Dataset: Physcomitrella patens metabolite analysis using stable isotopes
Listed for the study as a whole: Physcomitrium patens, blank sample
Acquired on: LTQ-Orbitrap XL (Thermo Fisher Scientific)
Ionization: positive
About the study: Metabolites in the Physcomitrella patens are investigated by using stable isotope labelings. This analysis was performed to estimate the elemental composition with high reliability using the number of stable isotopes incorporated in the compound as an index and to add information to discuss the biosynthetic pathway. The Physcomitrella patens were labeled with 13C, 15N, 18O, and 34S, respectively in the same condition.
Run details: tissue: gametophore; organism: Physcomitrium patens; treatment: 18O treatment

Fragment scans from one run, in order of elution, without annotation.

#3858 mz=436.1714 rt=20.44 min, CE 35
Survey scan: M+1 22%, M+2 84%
394.201 (100), 279.134 (63), 418.177 (62), 297.055 (45), 289.290 (23), 390.240 (21), 307.225 (12), 376.158 (10), 299.186 (9), 419.154 (8), 391.247 (7), 400.208 (6), 247.112 (5), 251.151 (5)

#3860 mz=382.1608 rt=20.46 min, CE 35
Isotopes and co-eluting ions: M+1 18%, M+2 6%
338.225 (100), 339.228 (19), 320.214 (17), 321.227 (3), 371.781 (3), 372.826 (2), 362.954 (2), 366.792 (2), 367.844 (2), 278.191 (1)

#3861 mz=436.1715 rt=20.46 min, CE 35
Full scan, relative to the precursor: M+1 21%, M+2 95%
394.219 (100), 418.140 (64), 279.140 (58), 297.192 (50), 289.176 (27), 390.223 (21), 307.177 (13), 299.107 (8), 419.144 (7), 376.138 (7), 391.233 (6), 251.172 (5), 400.224 (5), 281.176 (4)

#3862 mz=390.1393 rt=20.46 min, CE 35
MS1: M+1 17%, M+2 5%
337.034 (100), 354.713 (88), 284.100 (77), 319.086 (66), 215.082 (25), 336.414 (24), 229.008 (16), 353.675 (11), 173.116 (11), 371.992 (11), 233.153 (10), 190.928 (10), 246.857 (10), 318.290 (9)

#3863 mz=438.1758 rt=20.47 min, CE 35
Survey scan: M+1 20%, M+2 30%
396.205 (100), 420.203 (80), 281.134 (38), 299.119 (35), 291.183 (32), 279.114 (31), 297.120 (28), 392.226 (27), 395.475 (21), 394.179 (19), 309.196 (12), 419.284 (9), 421.213 (9), 298.335 (8)

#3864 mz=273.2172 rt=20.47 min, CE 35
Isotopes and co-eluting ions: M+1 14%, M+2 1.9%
186.093 (100), 130.040 (63), 227.194 (59), 85.983 (56), 112.013 (49), 168.177 (15), 255.121 (13), 196.038 (6), 172.100 (5), 148.071 (5), 263.959 (5), 101.961 (4), 85.096 (3), 213.111 (3)

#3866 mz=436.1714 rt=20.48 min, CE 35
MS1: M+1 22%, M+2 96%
394.165 (100), 279.087 (62), 418.190 (60), 297.121 (54), 289.152 (30), 390.193 (26), 419.254 (21), 395.263 (19), 391.228 (15), 307.195 (12), 280.109 (11), 299.232 (9), 251.125 (7), 298.202 (7)

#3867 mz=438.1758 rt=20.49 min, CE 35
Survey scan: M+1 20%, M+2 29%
396.224 (100), 420.222 (75), 281.129 (40), 299.124 (39), 291.096 (37), 279.110 (35), 297.124 (27), 392.258 (27), 394.201 (13), 309.348 (12), 421.168 (11), 391.439 (10), 419.497 (10), 378.267 (7)

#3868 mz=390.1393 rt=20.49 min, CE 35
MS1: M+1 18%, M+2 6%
337.035 (100), 284.087 (84), 354.905 (73), 318.997 (68), 336.388 (24), 215.147 (22), 354.180 (22), 229.039 (19), 318.343 (14), 173.087 (13), 246.948 (12), 372.228 (11), 148.972 (10), 233.034 (10)

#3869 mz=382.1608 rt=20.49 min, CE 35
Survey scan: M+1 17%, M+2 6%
338.254 (100), 320.227 (16), 373.039 (2), 278.320 (1)

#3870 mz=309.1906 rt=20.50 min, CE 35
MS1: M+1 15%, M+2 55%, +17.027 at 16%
146.951 (100), 291.051 (30), 129.060 (27), 180.128 (14), 249.179 (13), 111.080 (13), 130.040 (10), 199.117 (9), 250.104 (8), 200.107 (6), 289.182 (5), 201.196 (5), 295.173 (4), 263.280 (4)

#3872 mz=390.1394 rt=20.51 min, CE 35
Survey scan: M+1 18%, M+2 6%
336.913 (100), 284.021 (72), 354.728 (71), 318.905 (67), 215.064 (17), 229.085 (16), 285.099 (12), 372.201 (12), 173.090 (11), 246.954 (11), 338.108 (9), 149.068 (9), 232.978 (8), 371.102 (7)
